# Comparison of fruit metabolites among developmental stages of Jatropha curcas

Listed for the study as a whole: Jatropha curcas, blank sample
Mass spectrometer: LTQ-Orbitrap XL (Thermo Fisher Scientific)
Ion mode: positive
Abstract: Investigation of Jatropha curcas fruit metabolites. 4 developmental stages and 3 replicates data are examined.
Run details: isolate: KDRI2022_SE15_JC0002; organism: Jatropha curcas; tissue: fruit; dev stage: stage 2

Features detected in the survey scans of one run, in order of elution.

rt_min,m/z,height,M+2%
21.14,1155.101,3.0e5,20
21.14,135.117,1.2e5,-
21.14,291.217,8.8e4,-
21.14,311.149,8.4e4,-
21.14,785.084,7.8e4,-
21.14,881.208,6.6e4,-
21.17,397.169,4.9e5,-
21.17,482.259,3.7e5,-
21.17,153.127,3.0e5,-
21.17,465.233,2.9e5,-
21.17,333.191,1.6e5,-
21.17,451.160,1.4e5,-
21.17,329.159,7.2e4,-
21.20,797.083,1.9e5,-
21.20,799.025,8.8e4,-
21.20,803.073,6.9e4,-
21.23,545.046,1.5e5,-
21.23,1007.040,1.1e5,-
21.26,209.117,8.5e4,-
21.28,806.141,5.5e5,9
21.28,477.248,1.7e5,-
21.28,138.055,1.2e5,-
21.31,988.116,4.2e5,7
21.31,1080.074,8.2e4,-
21.34,545.547,7.0e4,-
21.37,991.066,2.2e5,18
21.37,1294.956,8.0e4,-
21.40,553.263,1.5e5,-
21.40,357.227,1.1e5,-
21.40,393.213,9.6e4,-
21.40,799.094,7.2e4,-
21.40,1029.085,7.1e4,-
21.42,515.527,8.6e4,-
21.42,943.105,7.5e4,-
21.48,467.118,4.1e5,-
21.48,321.060,1.9e5,-
21.48,435.128,7.8e4,-
21.48,202.090,7.1e4,-
21.51,473.108,2.9e5,-
21.51,508.145,2.9e5,-
21.51,1289.174,8.0e4,-
21.51,366.202,6.5e4,-
21.54,491.286,2.6e5,-
21.54,597.181,1.5e5,-
21.54,579.171,1.3e5,-
21.54,315.195,1.1e5,-
21.54,297.185,8.6e4,-
21.57,487.242,5.4e5,-
21.60,897.221,3.1e5,-
21.60,825.357,1.5e5,-
21.60,465.233,1.1e5,-
21.60,153.127,1.0e5,-
21.62,1184.128,7.1e5,19
21.62,346.656,2.3e5,-
21.62,813.078,1.1e5,-
21.62,482.260,1.0e5,-
21.62,996.229,1.0e5,-
21.65,329.160,9.6e4,-
21.65,311.149,9.1e4,-
21.68,981.224,3.6e5,-
21.68,398.186,2.0e5,-
21.68,398.166,1.9e5,-
21.68,972.133,1.4e5,-
21.68,344.255,8.5e4,-
21.68,443.097,7.5e4,-
21.68,235.175,6.8e4,-
21.71,785.084,4.0e5,11
21.71,404.155,1.4e5,-
21.71,875.226,1.2e5,-
21.71,235.185,8.0e4,-
21.71,375.171,7.3e4,-
21.73,369.118,2.2e5,-
21.73,318.181,9.6e4,-
21.73,394.197,8.1e4,-
21.73,155.070,7.9e4,-
21.73,199.133,6.8e4,-
21.76,227.128,7.0e5,-
21.76,336.192,2.2e5,-
21.79,783.069,1.7e5,-
21.79,366.202,1.6e5,-
21.82,757.162,2.0e5,11
21.82,209.117,2.0e5,-
21.85,914.213,2.0e5,-
21.85,397.169,1.6e5,-
21.85,774.188,7.7e4,-
21.85,1013.223,6.6e4,-
21.87,601.119,1.5e5,-
21.87,643.130,1.3e5,-
21.87,1118.724,7.6e4,-
21.87,1123.679,7.3e4,29
21.90,1189.325,9.7e4,-
21.90,784.072,6.5e4,-
21.93,331.154,4.8e5,-
21.93,540.244,3.0e5,-
21.93,241.107,1.8e5,-
21.93,521.129,1.4e5,-
21.93,899.208,1.2e5,-
21.93,415.179,1.1e5,-
21.93,415.156,1.0e5,-
21.93,502.324,7.0e4,-
21.93,223.097,7.0e4,-
21.95,594.269,2.2e5,-
21.95,219.102,1.6e5,-
21.95,676.274,1.4e5,-
21.95,394.197,1.3e5,-
21.95,1027.273,1.2e5,-
21.95,533.260,1.0e5,-
21.98,299.076,5.9e5,-
21.98,437.108,5.5e5,-
21.98,606.182,2.2e5,-
21.98,433.097,1.6e5,-
21.98,889.177,1.3e5,-
21.98,571.145,1.0e5,-
21.98,955.324,7.2e4,-
21.98,1026.469,7.2e4,-
22.01,433.123,2.6e5,-
22.01,885.229,1.9e5,-
22.01,336.192,1.5e5,-
22.01,1021.262,1.4e5,-
22.01,865.219,1.3e5,-
22.01,433.133,7.8e4,-
22.01,433.087,7.7e4,-
22.01,228.131,7.2e4,-
22.03,1373.233,5.3e5,27
22.03,287.149,1.0e5,-
22.06,965.084,1.8e5,32
22.06,153.127,1.6e5,-
22.06,619.166,1.6e5,-
22.06,506.048,8.5e4,-
22.08,482.260,5.1e5,3
22.08,465.233,4.9e5,-
22.08,963.108,1.2e5,17
22.08,490.040,8.7e4,-
22.08,518.539,6.8e4,-
22.11,445.302,1.3e5,-
22.11,767.073,1.1e5,-
22.11,153.018,7.8e4,-
22.14,977.087,1.1e5,-
22.20,433.081,1.2e5,-
22.20,433.140,1.0e5,-
22.20,433.145,9.0e4,-
22.22,1387.212,5.5e5,30
22.22,502.287,1.3e5,-
22.22,313.069,1.0e5,-
22.22,889.178,9.6e4,-
22.25,455.095,1.7e5,-
22.25,452.086,1.3e5,-
22.25,264.533,8.4e4,-
22.25,433.134,6.5e4,-
22.28,256.547,1.4e5,-
22.28,713.083,8.6e4,-
22.30,517.543,7.8e4,-
22.30,797.083,7.0e4,-
22.30,979.064,6.6e4,24
22.36,813.078,2.2e5,12
22.36,1000.126,8.3e4,-
22.42,426.233,4.6e5,-
22.42,659.361,1.8e5,-
22.42,462.698,1.7e5,-
22.42,277.164,7.8e4,-
22.42,153.127,7.4e4,-
22.42,295.102,6.8e4,-
22.42,431.188,6.5e4,-
22.45,619.093,1.4e5,-
22.45,479.210,1.2e5,-
22.45,505.264,8.6e4,-
22.48,145.050,3.6e5,-
22.48,933.063,1.7e5,-
22.48,229.143,6.8e4,-
22.51,958.152,2.2e5,-
22.51,323.112,7.1e4,-
22.51,1030.137,6.9e4,-
22.54,533.259,1.6e5,-
22.54,397.149,9.2e4,-
22.54,432.186,8.2e4,-
22.57,937.094,4.5e5,15
22.57,1124.143,1.4e5,-
22.60,601.118,1.8e5,-
22.63,579.171,4.4e5,-
22.66,1011.095,2.5e5,19
22.66,816.354,1.8e5,-
22.66,1198.143,7.9e4,-
22.66,511.224,7.0e4,-
22.69,973.118,1.1e5,17
22.72,414.233,1.3e5,-
22.72,516.201,9.0e4,-
22.79,435.092,2.1e5,-
22.79,309.097,8.6e4,-
22.79,245.175,6.9e4,-
22.85,177.034,4.1e5,-
22.85,443.097,2.6e5,-
22.85,601.119,1.7e5,-
22.85,358.270,6.6e4,-
22.88,742.125,3.5e5,9
22.88,683.303,1.2e5,-
22.88,235.175,7.0e4,-
22.91,585.124,3.4e5,-
22.94,512.711,7.1e4,-
22.97,923.115,2.9e5,14
22.97,285.060,2.4e5,-
22.97,564.228,1.5e5,-
22.97,1110.163,1.1e5,17
22.97,209.154,1.0e5,-
23.00,393.076,1.4e5,-
23.00,131.049,1.3e5,-
23.03,437.144,6.4e5,-
23.03,617.282,1.6e5,-
23.03,331.154,1.2e5,-
23.03,1011.095,1.1e5,-
23.07,473.108,1.5e5,-
23.13,369.118,8.3e4,-
23.13,303.013,6.5e4,-
23.16,341.138,1.6e5,-
23.16,204.105,1.1e5,-
23.16,391.175,7.5e4,-
23.19,538.228,1.5e5,-
23.22,214.180,6.7e5,-
23.22,417.118,5.3e5,-
23.22,505.092,1.0e5,-
23.22,257.555,8.2e4,-
23.25,135.117,1.5e5,-
23.25,1013.293,7.5e4,-
23.25,286.065,6.6e4,-
23.27,494.259,4.2e5,-
23.27,377.181,2.3e5,-
23.27,412.218,2.3e5,-
23.27,307.102,2.2e5,-
23.27,441.212,8.3e4,-
23.27,499.215,7.4e4,-
23.27,521.087,7.2e4,-
23.31,911.115,8.0e4,-
23.31,350.290,6.6e4,-
23.34,477.248,1.0e5,-
23.37,473.202,1.8e5,-
23.37,348.203,8.9e4,-
23.37,490.228,7.3e4,-
23.37,235.186,6.6e4,-
23.40,547.144,6.0e5,4
23.40,993.084,7.1e4,-
23.43,1002.142,1.3e5,16
23.43,249.112,7.0e4,-
23.46,177.034,4.2e5,-
23.46,815.094,2.8e5,11
23.46,176.013,1.1e5,-
23.46,245.175,7.5e4,-
23.49,585.123,2.7e5,-
23.56,350.217,6.3e5,-
23.56,333.191,3.6e5,-
23.56,355.173,1.6e5,-
23.56,378.248,1.3e5,-
23.56,171.138,1.3e5,-
23.56,227.164,1.1e5,-
23.62,818.914,1.7e5,-
23.62,331.154,9.9e4,-
23.62,361.164,9.3e4,-
23.62,251.185,8.7e4,-
23.65,163.075,1.5e5,-
23.65,131.049,7.4e4,-
23.68,102.034,9.1e4,-
23.71,220.170,1.2e5,-
23.71,201.993,7.0e4,-
23.74,235.175,7.4e4,-
23.77,211.169,4.4e5,-
23.77,411.700,1.0e5,-
23.80,449.108,3.3e5,-
23.80,209.154,7.8e4,-
23.84,490.228,9.5e4,-
23.84,455.191,9.2e4,-
23.84,473.202,8.2e4,-
23.87,428.249,3.7e5,-
23.87,492.207,1.6e5,-
23.87,475.181,1.2e5,-
23.87,295.102,9.8e4,-
23.87,457.170,6.5e4,-
23.90,752.109,1.3e5,-
23.90,439.160,6.5e4,-
23.93,331.154,6.5e4,-
24.05,940.142,5.7e5,12
24.05,289.165,2.8e5,-
24.05,306.191,9.7e4,-
24.05,253.143,8.0e4,-
24.05,153.018,7.2e4,-
24.09,428.249,3.9e5,-
24.09,885.378,1.2e5,-
24.09,411.165,1.2e5,-
24.09,295.102,9.2e4,-
24.09,241.204,7.2e4,-
24.12,446.202,1.6e5,-
24.15,426.194,3.3e5,-
24.15,251.034,7.0e4,-
24.18,433.113,3.1e5,-
24.18,777.351,1.3e5,-
24.18,598.307,7.1e4,-
24.21,445.170,6.5e4,-
24.25,392.228,1.4e5,-
24.25,993.084,6.5e4,-
24.31,586.119,3.2e5,-
24.31,299.076,1.6e5,-
24.31,337.055,1.1e5,-
24.37,424.217,3.6e5,-
24.37,389.180,3.3e5,-
24.37,811.062,1.9e5,12
24.37,225.148,8.3e4,-
24.37,307.102,7.3e4,-
24.40,235.175,7.1e4,-
24.43,171.034,8.9e4,-
24.46,585.123,1.7e5,-
24.50,479.248,1.1e5,-
24.53,811.919,3.1e5,-
24.53,275.091,2.4e5,-
24.53,185.081,1.2e5,-
24.56,235.186,8.1e4,-
24.56,134.063,6.5e4,-
24.59,587.103,4.0e5,4
24.59,774.151,2.1e5,7
24.59,199.180,7.8e4,-
24.62,174.112,8.8e4,-
24.65,993.084,9.8e4,17
24.72,439.069,1.5e5,-
24.75,373.149,8.3e4,-
24.78,265.034,1.2e5,-
24.78,496.195,1.1e5,-
24.78,376.025,7.2e4,-
24.78,235.187,6.6e4,-
24.81,341.232,5.5e5,-
24.81,466.264,2.1e5,-
24.81,435.128,1.9e5,-
24.81,323.222,1.6e5,-
24.84,317.196,7.0e4,-
24.87,285.169,2.9e5,-
24.87,739.114,1.0e5,-
24.90,433.113,1.5e5,-
24.90,479.203,1.4e5,-
24.90,785.513,1.2e5,-
24.90,753.093,1.1e5,-
24.93,171.149,4.5e5,-
24.93,177.034,3.7e5,-
24.93,110.020,9.1e4,-
24.96,585.303,6.5e4,-
25.06,182.985,1.1e5,-
25.09,209.081,1.3e5,-
25.09,211.096,6.6e4,-
25.15,439.069,1.5e5,-
25.15,111.020,9.3e4,-
25.22,193.049,4.2e5,-
25.22,475.123,6.7e4,-
25.25,132.004,1.1e5,-
25.28,699.155,2.8e5,9
25.34,419.264,2.5e5,-
25.34,239.200,1.1e5,-
25.34,141.959,9.6e4,-
25.34,221.190,8.6e4,-
25.34,401.253,8.5e4,-
25.34,285.170,8.3e4,-
25.34,143.107,6.5e4,-
25.40,464.249,6.7e4,-
25.43,235.175,7.4e4,-
25.46,993.193,1.2e5,16
25.46,307.102,1.0e5,-
25.50,494.259,4.4e5,-
25.50,477.233,4.2e5,-
25.50,153.127,1.3e5,-
25.50,499.215,8.9e4,-
25.53,517.264,6.3e5,3
25.53,235.176,7.4e4,-
25.59,452.241,8.7e4,-
25.78,347.185,2.4e5,-
25.78,392.243,7.0e4,-
25.81,464.249,7.9e4,-
25.84,471.220,1.1e5,-
25.87,295.102,1.7e5,-
25.87,137.132,7.7e4,-
25.87,181.122,6.7e4,-
25.90,163.133,4.2e5,-
25.90,433.113,1.0e5,-
25.94,524.140,2.3e5,-
25.94,299.076,9.6e4,-
26.03,370.259,5.2e5,-
26.16,244.096,7.4e4,-
26.16,471.220,7.4e4,-
26.16,309.206,6.8e4,-
26.19,466.265,5.6e5,2
26.22,342.264,1.1e5,-
26.22,807.345,1.0e5,-
26.25,295.102,1.2e5,-
26.31,473.274,8.5e4,-
26.34,508.311,3.1e5,-
26.34,293.211,1.6e5,-
26.34,311.222,1.1e5,-
26.34,275.200,1.0e5,-
26.34,515.243,9.0e4,-
26.38,247.144,9.0e4,-
26.41,213.148,9.4e4,-
26.44,177.034,2.8e5,-
26.44,1247.272,1.9e5,27
26.44,819.415,8.9e4,-
26.56,620.263,1.1e5,-
26.63,993.193,1.6e5,-
26.66,349.128,6.8e4,-
26.69,229.141,3.7e5,-
